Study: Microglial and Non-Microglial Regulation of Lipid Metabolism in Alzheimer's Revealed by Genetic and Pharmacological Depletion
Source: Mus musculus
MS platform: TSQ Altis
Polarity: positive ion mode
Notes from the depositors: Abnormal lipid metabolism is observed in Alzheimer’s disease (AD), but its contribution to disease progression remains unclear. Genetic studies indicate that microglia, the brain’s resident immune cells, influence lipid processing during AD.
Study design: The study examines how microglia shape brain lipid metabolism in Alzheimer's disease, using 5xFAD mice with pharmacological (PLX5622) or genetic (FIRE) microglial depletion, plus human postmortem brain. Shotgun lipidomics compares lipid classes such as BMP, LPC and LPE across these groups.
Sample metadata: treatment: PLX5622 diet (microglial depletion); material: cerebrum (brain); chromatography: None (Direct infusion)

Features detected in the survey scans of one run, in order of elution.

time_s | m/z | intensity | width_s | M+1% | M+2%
410 | 615.8 | 1.3e5 | 7 | - | -
411 | 650.4 | 2.0e5 | 165 | - | -
411 | 613.2 | 1.9e5 | 165 | - | -
411 | 980.8 | 1.7e5 | 6 | - | -
411 | 957.4 | 1.7e5 | 149 | - | -
412 | 604.0 | 2.0e5 | 3 | - | -
412 | 982.9 | 1.7e5 | 7 | - | -
412 | 663.5 | 1.7e5 | 171 | - | -
413 | 960.2 | 2.1e5 | 172 | - | -
413 | 953.8 | 2.0e5 | 10 | - | -
413 | 612.9 | 1.6e5 | 6 | - | -
413 | 656.5 | 1.5e5 | 31 | - | -
413 | 620.5 | 1.4e5 | 144 | - | -
414 | 672.4 | 2.1e5 | 7 | - | -
414 | 881.9 | 2.0e5 | 8 | - | -
414 | 963.8 | 1.5e5 | 3 | - | -
414 | 685.4 | 1.8e5 | 151 | - | -
414 | 987.3 | 1.7e5 | 6 | - | -
414 | 643.1 | 1.6e5 | 15 | - | -
414 | 626.4 | 1.4e5 | 14 | - | -
415 | 918.8 | 2.2e5 | 9 | - | -
415 | 930.9 | 2.2e5 | 9 | - | -
415 | 916.1 | 2.1e5 | 128 | - | -
415 | 888.0 | 2.1e5 | 142 | - | -
415 | 661.0 | 1.6e5 | 10 | - | -
416 | 945.6 | 2.0e5 | 143 | - | -
416 | 678.6 | 2.0e5 | 7 | - | -
416 | 973.5 | 1.9e5 | 12 | - | -
416 | 962.7 | 1.9e5 | 135 | - | -
416 | 607.6 | 1.4e5 | 19 | - | -
416 | 640.5 | 1.3e5 | 137 | - | -
416 | 612.3 | 1.1e5 | 129 | - | -
417 | 979.3 | 1.9e5 | 133 | - | -
417 | 652.1 | 1.9e5 | 6 | - | -
417 | 956.9 | 1.9e5 | 152 | - | -
417 | 618.8 | 1.7e5 | 152 | - | -
417 | 656.1 | 1.4e5 | 10 | - | -
418 | 952.4 | 2.1e5 | 8 | - | -
418 | 911.9 | 2.0e5 | 135 | - | -
418 | 948.1 | 1.7e5 | 6 | - | -
418 | 923.6 | 2.1e5 | 145 | - | -
418 | 937.5 | 2.1e5 | 135 | - | -
418 | 933.5 | 2.1e5 | 134 | - | -
418 | 894.2 | 2.1e5 | 135 | - | -
418 | 677.5 | 1.8e5 | 8 | - | -
418 | 948.9 | 1.8e5 | 129 | - | -
418 | 605.2 | 1.6e5 | 5 | - | -
418 | 941.2 | 1.3e5 | 130 | - | -
419 | 973.3 | 2.0e5 | 135 | - | -
419 | 918.5 | 2.0e5 | 146 | - | -
419 | 944.6 | 2.0e5 | 137 | - | -
419 | 633.0 | 1.2e5 | 134 | - | -
420 | 906.6 | 2.1e5 | 169 | - | -
420 | 998.1 | 2.0e5 | 130 | - | -
420 | 661.6 | 1.9e5 | 165 | - | -
420 | 636.6 | 1.4e5 | 145 | - | -
541 | 931.9 | 2.0e5 | 142 | - | -
541 | 706.0 | 1.9e5 | 126 | - | -
541 | 678.0 | 1.8e5 | 128 | - | -
541 | 641.6 | 1.8e5 | 129 | - | -
543 | 545.3 | 2.2e5 | 21 | - | -
543 | 639.1 | 1.9e5 | 138 | - | -
543 | 935.3 | 1.8e5 | 128 | - | -
543 | 639.9 | 1.5e5 | 134 | - | -
543 | 481.2 | 1.4e5 | 49 | - | -
544 | 621.0 | 2.1e5 | 12 | - | -
544 | 600.9 | 2.1e5 | 129 | - | -
544 | 922.0 | 1.9e5 | 129 | - | -
544 | 924.1 | 1.8e5 | 130 | - | -
544 | 597.3 | 1.6e5 | 16 | - | -
544 | 462.3 | 1.2e5 | 8 | - | -
544 | 486.2 | 1.1e5 | 13 | - | -
545 | 667.1 | 2.2e5 | 151 | - | -
545 | 419.2 | 2.0e5 | 60 | - | -
545 | 995.8 | 1.9e5 | 135 | - | -
545 | 917.4 | 1.8e5 | 5 | - | -
545 | 627.3 | 1.7e5 | 133 | - | -
545 | 471.1 | 1.6e5 | 13 | - | -
545 | 385.1 | 1.5e5 | 25 | - | -
545 | 523.1 | 1.5e5 | 13 | - | -
545 | 443.2 | 1.4e5 | 18 | - | -
547 | 912.5 | 2.1e5 | 20 | - | -
547 | 389.1 | 2.1e5 | 60 | - | -
547 | 889.1 | 2.0e5 | 133 | - | -
547 | 478.3 | 2.0e5 | 60 | - | -
547 | 993.6 | 2.0e5 | 155 | - | -
547 | 954.3 | 1.9e5 | 137 | - | -
547 | 589.4 | 1.8e5 | 10 | - | -
547 | 552.3 | 1.5e5 | 12 | - | -
547 | 939.8 | 1.4e5 | 20 | - | -
548 | 961.2 | 1.9e5 | 137 | - | -
548 | 602.5 | 1.8e5 | 146 | - | -
548 | 677.6 | 1.7e5 | 9 | - | -
548 | 664.6 | 1.6e5 | 156 | - | -
549 | 922.6 | 2.1e5 | 176 | - | -
549 | 903.7 | 1.8e5 | 9 | - | -
549 | 617.1 | 1.7e5 | 148 | - | -
549 | 501.0 | 1.3e5 | 14 | - | -
549 | 499.1 | 1.2e5 | 10 | - | -
550 | 917.8 | 2.2e5 | 26 | - | -
